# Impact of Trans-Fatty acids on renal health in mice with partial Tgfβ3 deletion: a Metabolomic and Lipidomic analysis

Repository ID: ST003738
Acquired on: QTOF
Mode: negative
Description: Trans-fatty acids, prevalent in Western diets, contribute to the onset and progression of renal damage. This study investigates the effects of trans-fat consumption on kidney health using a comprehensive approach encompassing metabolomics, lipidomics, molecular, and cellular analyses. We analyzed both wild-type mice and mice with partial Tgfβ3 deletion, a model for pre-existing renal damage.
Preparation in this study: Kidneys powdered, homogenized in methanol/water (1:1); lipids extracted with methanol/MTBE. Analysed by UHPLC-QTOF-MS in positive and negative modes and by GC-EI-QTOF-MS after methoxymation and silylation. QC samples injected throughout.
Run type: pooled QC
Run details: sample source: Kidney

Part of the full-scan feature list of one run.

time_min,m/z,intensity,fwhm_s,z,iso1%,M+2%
0.17,221.968,1.0e3,6,-,-,-
0.33,327.972,1.0e3,12,-,-,-
0.53,221.967,1.1e3,4,-,-,-
0.60,421.841,1.0e3,8,-,-,-
0.62,263.866,3.0e3,4,-,-,-
0.62,100.953,2.9e3,7,-,-,-
0.62,453.787,2.9e3,4,-,-,-
0.62,288.936,2.3e3,4,-,-,-
0.62,130.889,1.9e3,4,-,-,-
0.62,275.906,1.8e3,4,-,-,-
0.62,150.915,1.6e3,6,-,-,-
0.62,305.860,1.5e3,6,-,-,-
0.62,521.772,1.3e3,4,-,-,-
0.62,340.855,1.2e3,5,-,-,-
0.62,278.908,1.2e3,5,-,-,-
0.62,215.865,1.2e3,6,-,-,-
0.63,144.943,2.3e3,5,-,-,-
0.63,70.999,2.0e3,4,-,-,-
0.63,176.951,1.7e3,11,-,-,-
0.63,188.935,1.6e3,6,-,-,-
0.63,680.061,1.5e3,7,-,-,-
0.63,57.962,1.3e3,5,-,-,-
0.63,99.945,1.0e3,7,-,-,-
0.63,171.875,1.0e3,4,-,-,-
0.65,104.929,2.7e3,6,-,-,-
0.65,487.022,1.2e3,7,-,-,-
0.67,520.911,2.7e3,5,-,-,-
0.67,297.900,1.4e3,6,-,-,-
0.70,394.054,2.5e3,4,-,-,-
0.70,244.981,1.5e3,21,-,-,-
0.72,71.014,3.7e3,5,-,-,-
0.72,194.988,3.7e3,6,-,-,-
0.72,150.042,3.6e3,5,-,-,-
0.72,204.004,3.4e3,4,-,-,-
0.72,327.029,3.2e3,5,-,-,-
0.72,388.958,2.6e3,3,-,-,-
0.72,389.052,2.2e3,4,-,-,-
0.72,341.108,2.1e3,6,-,-,-
0.72,116.035,2.1e3,6,-,-,-
0.72,140.035,2.0e3,4,-,-,-
0.72,369.098,1.8e3,4,-,-,-
0.72,117.020,1.4e3,9,-,-,-
0.72,190.944,1.3e3,8,-,-,-
0.73,336.061,3.7e3,7,-,-,-
0.73,356.007,3.6e3,5,-,-,-
0.73,418.028,3.4e3,5,-,-,-
0.73,94.981,3.3e3,9,-,-,-
0.73,523.042,3.3e3,5,-,-,-
0.73,596.946,3.0e3,4,-,-,-
0.73,379.086,2.9e3,6,-,-,-
0.73,79.957,2.7e3,5,-,-,-
0.73,253.051,2.7e3,8,-,-,-
0.73,484.042,2.6e3,4,-,-,-
0.73,85.030,2.4e3,5,-,-,-
0.73,252.993,2.2e3,5,-,-,-
0.73,95.014,2.0e3,6,-,-,-
0.73,377.020,1.9e3,5,-,-,-
0.73,300.040,1.8e3,5,-,-,-
0.73,325.106,1.8e3,5,-,-,-
0.73,507.117,1.6e3,4,-,-,-
0.73,166.020,1.6e3,4,-,-,-
0.73,126.904,1.4e3,4,-,-,-
0.73,545.078,1.1e3,5,-,-,-
0.73,146.868,1.0e3,5,-,-,-
0.75,506.124,3.2e3,4,-,-,-
0.75,110.899,2.9e3,5,-,-,-
0.75,544.081,2.5e3,5,-,-,-
0.75,439.070,2.3e3,5,-,-,-
0.75,653.123,2.2e3,4,-,-,-
0.75,129.019,2.2e3,7,-,-,-
0.75,560.151,2.0e3,4,-,-,-
0.75,429.090,2.0e3,4,-,-,-
0.75,411.109,1.9e3,5,-,-,-
0.75,324.094,1.7e3,9,-,-,-
0.75,335.069,1.6e3,8,-,-,-
0.75,249.879,1.6e3,5,-,-,-
0.75,177.041,1.5e3,5,-,-,-
0.75,148.008,1.3e3,6,-,-,-
0.75,457.040,1.2e3,4,-,-,-
0.75,483.221,1.1e3,7,-,-,-
0.75,395.004,1.1e3,4,-,-,-
0.77,242.981,3.6e3,5,-,-,-
0.77,436.008,3.2e3,6,-,-,-
0.77,450.139,2.8e3,7,-,-,-
0.77,144.872,2.2e3,7,-,-,-
0.77,471.152,2.2e3,7,-,-,-
0.77,205.840,2.1e3,6,-,-,-
0.77,389.132,2.1e3,9,-,-,-
0.77,455.042,2.0e3,6,-,-,-
0.77,277.074,2.0e3,6,-,-,-
0.77,638.213,1.9e3,4,-,-,-
0.77,212.002,1.8e3,6,-,-,-
0.77,524.177,1.6e3,6,-,-,-
0.77,410.100,1.6e3,5,-,-,-
0.77,594.147,1.6e3,4,-,-,-
0.77,147.030,1.5e3,7,-,-,-
0.77,261.007,1.2e3,6,-,-,-
0.77,375.132,1.1e3,6,-,-,-
0.77,282.932,1.0e3,4,-,-,-
0.78,149.899,3.6e3,4,-,-,-
0.78,549.175,3.3e3,6,-,-,-
0.78,199.038,3.0e3,8,-,-,-
0.78,617.174,3.0e3,7,-,-,-
0.78,403.149,2.9e3,8,-,-,-
0.78,181.838,2.9e3,6,-,-,-
0.78,345.864,2.7e3,5,-,-,-
0.78,146.983,2.7e3,7,-,-,-
0.78,344.112,2.6e3,6,-,-,-
0.78,347.861,2.6e3,5,-,-,-
0.78,385.138,2.0e3,7,-,-,-
0.78,397.903,1.7e3,4,-,-,-
0.78,399.901,1.6e3,5,-,-,-
0.78,243.900,1.5e3,4,-,-,-
0.78,551.174,1.3e3,5,-,-,-
0.78,107.049,1.3e3,11,-,-,-
0.78,258.954,1.3e3,5,-,-,-
0.78,481.048,1.1e3,4,-,-,-
0.78,497.023,1.1e3,5,-,-,-
0.80,187.098,3.7e3,5,-,-,-
0.80,172.991,3.5e3,40,-,-,-
0.80,274.917,3.4e3,7,-,-,-
0.80,215.887,3.3e3,6,-,-,-
0.80,235.858,3.2e3,4,-,-,-
0.80,290.875,3.2e3,6,-,-,-
0.80,159.843,3.1e3,7,-,-,-
0.80,148.909,3.1e3,7,-,-,-
0.80,170.870,2.8e3,5,-,-,-
0.80,367.926,2.5e3,5,-,-,-
0.80,376.067,2.4e3,10,-,-,-
0.80,200.864,2.4e3,6,-,-,-
0.80,168.872,2.3e3,5,-,-,-
0.80,142.876,2.2e3,6,-,-,-
0.80,362.935,2.1e3,5,-,-,-
0.80,217.053,1.9e3,6,-,-,-
0.80,333.060,1.8e3,6,-,-,-
0.80,156.892,1.7e3,9,-,-,-
0.80,338.109,1.7e3,12,-,-,-
0.80,269.958,1.7e3,7,-,-,-
0.80,183.879,1.5e3,6,-,-,-
0.80,594.963,1.4e3,24,-,-,-
0.80,241.073,1.4e3,5,-,-,-
0.80,150.906,1.3e3,7,-,-,-
0.80,361.931,1.3e3,4,-,-,-
0.80,570.174,1.3e3,5,-,-,-
0.80,236.022,1.1e3,7,-,-,-
0.80,172.868,1.1e3,8,-,-,-
0.80,120.898,1.1e3,5,-,-,-
0.80,439.941,1.1e3,4,-,-,-
0.82,182.059,3.7e3,8,-,-,-
0.82,660.168,3.4e3,6,1,43,-
0.82,289.905,3.2e3,6,-,-,-
0.82,365.922,3.0e3,6,-,-,-
0.82,291.902,2.4e3,9,-,-,-
0.82,114.025,2.3e3,7,-,-,-
0.82,364.929,1.8e3,4,-,-,-
0.82,144.045,1.6e3,6,-,-,-
0.82,172.098,1.4e3,5,-,-,-
0.82,93.909,1.3e3,10,-,-,-
0.82,125.097,1.2e3,11,-,-,-
0.82,103.040,1.2e3,4,-,-,-
0.82,133.905,1.1e3,5,-,-,-
0.82,512.268,1.0e3,7,-,-,-
0.83,91.912,3.2e3,9,-,-,-
0.83,180.917,2.8e3,8,-,-,-
0.83,118.899,2.5e3,4,-,-,-
0.83,228.990,2.5e3,10,-,-,-
0.83,196.025,2.3e3,4,-,-,-
0.83,122.876,2.0e3,5,-,-,-
0.83,90.905,1.9e3,18,-,-,-
0.83,171.103,1.9e3,8,-,-,-
0.83,225.019,1.8e3,10,-,-,-
0.83,498.289,1.7e3,5,-,-,-
0.83,1010.025,1.7e3,8,-,-,-
0.83,201.039,1.6e3,6,-,-,-
0.83,94.994,1.6e3,9,-,-,-
0.83,201.113,1.4e3,5,-,-,-
0.83,277.973,1.1e3,5,-,-,-
0.83,629.135,1.0e3,17,-,-,-
0.83,171.946,1.0e3,6,-,-,-
0.83,225.112,9.9e2,9,-,-,-
0.85,382.001,3.4e3,5,-,-,-
0.85,530.967,3.2e3,29,-,-,-
0.85,401.019,2.0e3,11,-,-,-
0.85,559.204,1.9e3,11,-,-,-
0.85,144.959,1.8e3,9,-,-,-
0.85,68.996,1.2e3,10,-,-,-
0.85,279.124,1.1e3,7,-,-,-
0.85,1065.995,1.1e3,22,-,-,-
0.85,372.963,1.1e3,11,-,-,-
0.85,137.024,1.1e3,7,-,-,-
0.85,548.263,1.1e3,8,-,-,-
0.85,256.936,1.1e3,10,-,-,-
0.87,480.970,3.7e3,267,-,-,-
0.87,132.867,3.0e3,12,-,-,-
0.87,92.921,2.7e3,7,-,-,-
0.87,340.998,2.4e3,10,-,-,-
0.87,128.959,2.3e3,10,-,-,-
0.87,342.005,1.7e3,10,-,-,-
0.87,456.020,1.3e3,7,-,-,-
0.87,227.072,1.3e3,13,-,-,-
0.87,281.141,1.2e3,8,-,-,-
0.87,165.979,1.1e3,6,-,-,-
0.88,134.865,3.2e3,14,-,-,-
0.88,215.052,2.7e3,11,-,-,-
0.88,329.233,2.5e3,6,-,-,-
0.88,322.044,2.4e3,19,-,-,-
0.88,197.061,2.1e3,14,-,-,-
0.88,267.968,1.5e3,6,-,-,-
0.88,311.084,1.4e3,7,-,-,-
0.88,402.025,1.3e3,11,-,-,-
0.88,188.949,1.1e3,16,-,-,-
0.88,370.089,1.1e3,11,-,-,-
0.90,251.096,3.0e3,6,-,-,-
0.90,209.086,1.6e3,6,-,-,-
0.90,235.926,1.4e3,25,-,-,-
0.90,218.983,1.2e3,8,-,-,-
0.90,391.960,1.1e3,5,-,-,-
0.90,459.003,1.0e3,6,-,-,-
0.90,327.216,1.0e3,9,-,-,-
0.92,262.971,3.5e3,5,-,-,-
0.92,267.115,3.0e3,4,-,-,-
0.92,465.980,2.4e3,8,1,42,49
0.92,288.971,1.9e3,5,-,-,-
0.92,303.945,1.7e3,8,-,-,-
0.92,217.899,1.5e3,5,-,-,-
0.92,327.135,1.5e3,6,-,-,-
0.92,227.928,1.4e3,4,-,-,-
0.92,158.989,1.2e3,38,-,-,-
0.92,128.933,1.2e3,17,-,-,-
0.92,169.087,1.2e3,7,-,-,-
0.92,401.920,1.1e3,4,-,-,-
0.92,94.918,1.0e3,8,-,-,-
0.93,136.910,3.4e3,88,-,-,-
0.93,357.091,1.6e3,19,-,-,-
0.93,164.928,1.4e3,58,-,-,-
0.95,280.062,2.8e3,6,-,-,-
0.95,210.912,1.5e3,25,-,-,-
0.95,346.169,1.5e3,5,-,-,-
0.95,255.909,1.3e3,14,-,-,-
0.95,274.909,1.1e3,20,-,-,-
0.97,458.005,2.7e3,8,-,-,-
0.97,333.076,1.9e3,16,-,-,-
0.97,163.897,1.6e3,42,-,-,-
0.98,135.902,3.2e3,53,-,-,-
0.98,166.920,2.8e3,31,-,-,-
0.98,244.872,1.1e3,11,-,-,-
0.98,158.893,1.1e3,26,-,-,-
1.00,152.903,3.5e3,72,-,-,-
1.00,165.913,2.0e3,30,-,-,-
1.00,255.106,1.9e3,5,-,-,-
1.00,431.265,1.7e3,9,-,-,-
1.00,261.873,1.6e3,29,-,-,-
1.02,1047.937,1.1e3,45,-,-,-
1.03,558.119,3.3e3,5,-,-,-
1.03,401.975,1.8e3,13,-,-,-
1.03,459.204,1.5e3,9,1,35,-
1.03,325.005,1.2e3,20,-,-,-
1.03,304.031,1.2e3,10,-,-,-
1.03,388.965,1.0e3,8,-,-,-
1.05,403.965,3.3e3,11,-,-,-
1.05,343.249,2.4e3,9,1,24,-
1.05,327.034,2.2e3,15,1,29,-
1.05,357.983,1.9e3,17,1,37,46
1.05,221.155,1.4e3,5,-,-,-
1.05,236.105,1.4e3,5,-,-,-
1.05,532.269,1.3e3,20,-,-,-
1.05,353.014,1.2e3,11,-,-,-
1.05,437.952,1.0e3,21,-,-,-
1.07,433.966,2.5e3,13,1,32,-
1.07,498.289,2.0e3,9,-,-,-
1.07,431.003,1.8e3,14,-,-,-
1.07,363.925,1.6e3,15,-,-,-
1.07,337.206,1.5e3,45,-,-,-
1.07,365.922,1.3e3,13,-,-,-
1.07,606.046,1.2e3,19,-,-,-
1.07,530.042,1.2e3,9,1,53,-
1.07,344.155,9.9e2,5,-,-,-
1.08,389.949,3.3e3,13,1,42,21
1.08,365.165,3.2e3,6,-,-,-
1.08,285.040,2.3e3,11,-,-,-
1.08,387.962,1.9e3,11,-,-,-
1.08,311.039,1.6e3,17,-,-,-
1.08,336.989,1.6e3,9,-,-,-
1.08,404.970,1.5e3,12,1,39,-
1.08,230.854,1.4e3,26,-,-,-
1.08,432.001,1.1e3,30,-,-,-
1.10,301.037,1.5e3,10,-,-,-
1.10,467.918,1.1e3,19,-,-,-
1.13,155.989,3.0e3,449,-,-,-
1.13,346.056,1.6e3,33,-,-,-
1.13,371.004,1.3e3,15,-,-,-
1.13,196.894,1.3e3,86,-,-,-
1.13,371.958,1.2e3,16,-,-,-
1.13,398.034,1.1e3,18,-,-,-
1.13,247.856,1.1e3,37,-,-,-
1.13,393.114,1.0e3,14,-,-,-
1.13,161.895,1.0e3,35,-,-,-
1.17,259.022,3.3e3,60,-,-,-
1.18,309.207,2.9e3,7,-,-,-
1.18,540.273,1.1e3,16,-,-,-
1.20,283.138,3.3e3,9,1,29,-
1.20,254.981,1.5e3,5,-,-,-
1.22,387.287,1.2e3,6,-,-,-
1.23,516.274,1.0e3,17,-,-,-
1.28,61.989,1.6e3,43,-,-,-
1.28,102.934,1.3e3,39,-,-,-
1.33,315.254,2.8e3,6,-,-,-
1.33,335.223,1.4e3,19,-,-,-
1.37,236.953,3.7e3,515,-,-,-
1.37,385.224,2.1e3,5,-,-,-
1.37,983.993,1.8e3,242,-,-,-
1.37,100.953,1.1e3,7,-,-,-
1.38,269.213,1.5e3,10,-,-,-
1.40,307.158,1.3e3,7,-,-,-
1.42,333.136,2.1e3,5,-,-,-
1.42,1186.150,2.0e3,5,1,38,-
1.42,350.126,1.5e3,6,-,-,-
1.43,95.952,1.3e3,9,-,-,-
1.50,1019.957,1.1e3,205,-,-,-
1.50,164.896,1.0e3,95,-,-,-
1.53,206.989,2.7e3,33,-,-,-
1.53,186.936,1.1e3,109,-,-,-
1.55,184.003,1.0e3,84,-,-,-
1.57,323.169,2.0e3,16,-,-,-
1.60,293.211,3.0e3,8,-,-,-
1.60,271.228,1.2e3,9,-,-,-
1.60,917.520,1.1e3,5,1,57,-
1.60,377.162,1.1e3,5,-,-,-
1.60,248.582,1.1e3,63,-,-,-
1.63,266.155,1.6e3,14,-,-,-
1.65,279.164,3.4e3,8,1,21,-
1.65,292.980,1.0e3,16,-,-,-
1.67,255.233,3.4e3,6,-,-,-
1.67,664.065,1.8e3,16,1,37,-
1.67,485.140,1.7e3,16,-,-,-
1.67,492.354,1.6e3,6,-,-,-
1.67,100.953,1.0e3,12,-,-,-
1.68,250.145,1.3e3,6,-,-,-
1.70,176.954,1.0e3,7,-,-,-
1.73,157.999,1.1e3,12,-,-,-
1.75,319.228,3.3e3,12,1,21,-
1.75,197.028,2.3e3,14,-,-,-
1.77,183.012,3.3e3,8,1,20,-
1.77,379.157,2.2e3,6,-,-,-
1.78,529.305,2.1e3,7,1,41,-
1.78,343.229,1.4e3,17,-,-,-
1.78,573.332,1.3e3,5,-,-,-
1.80,393.172,2.4e3,14,1,24,-
1.80,239.904,1.2e3,48,-,-,-
1.83,129.976,1.1e3,66,-,-,-
1.88,281.248,1.5e3,8,-,-,-
1.90,352.857,1.7e3,73,-,-,-
1.90,258.935,1.0e3,79,-,-,-
1.92,206.988,3.4e3,9,-,-,-
1.92,248.081,2.7e3,58,-,-,-
1.92,235.925,1.5e3,40,-,-,-
1.93,619.288,1.5e3,8,-,-,-
1.97,361.166,1.1e3,9,-,-,-
2.03,158.991,9.8e2,10,-,-,-
2.05,531.274,3.1e3,9,1,35,-
2.05,158.982,1.0e3,9,-,-,-
2.07,450.263,3.5e3,8,1,21,-
2.07,386.238,1.4e3,7,-,-,-
2.07,164.929,1.2e3,36,-,-,-
2.10,393.172,2.4e3,8,-,-,-
2.10,410.237,1.4e3,8,-,-,-
2.12,180.918,1.5e3,71,-,-,-
2.15,327.233,3.7e3,7,1,31,-
2.18,279.233,2.4e3,21,1,25,-
2.20,538.316,2.4e3,18,-,-,-
2.20,299.259,1.8e3,9,-,-,-
2.20,680.318,1.2e3,6,-,-,-
2.22,640.299,1.1e3,9,-,-,-
2.22,142.897,1.1e3,68,-,-,-
2.23,656.319,1.3e3,10,-,-,-
2.25,362.237,2.6e3,8,1,18,-
2.27,431.004,1.0e3,7,-,-,-
2.30,592.266,2.6e3,8,1,46,-
2.30,669.200,1.5e3,8,1,36,-
2.30,281.967,1.1e3,34,-,-,-
2.32,624.204,1.6e3,8,1,43,-
2.32,622.252,1.4e3,8,-,-,-
2.32,571.289,1.3e3,9,-,-,-
2.32,307.195,1.0e3,7,-,-,-
2.33,299.026,1.3e3,44,-,-,-
2.33,263.868,1.0e3,51,-,-,-
2.35,600.203,2.5e3,8,1,32,-
2.35,645.202,1.7e3,7,1,45,-
2.35,599.196,1.1e3,8,-,-,-
2.37,552.309,3.3e3,11,1,42,-
2.37,353.210,2.5e3,20,-,-,-
2.37,598.253,1.6e3,8,-,-,-
2.38,520.386,1.3e3,6,-,-,-
2.40,283.264,1.3e3,14,-,-,-
2.43,683.386,1.5e3,9,-,-,-
2.45,632.319,1.6e3,11,-,-,-
2.45,680.378,1.5e3,15,1,43,-
2.45,712.405,1.5e3,19,1,38,-
2.45,616.300,1.3e3,12,-,-,-
2.45,221.975,9.9e2,29,-,-,-
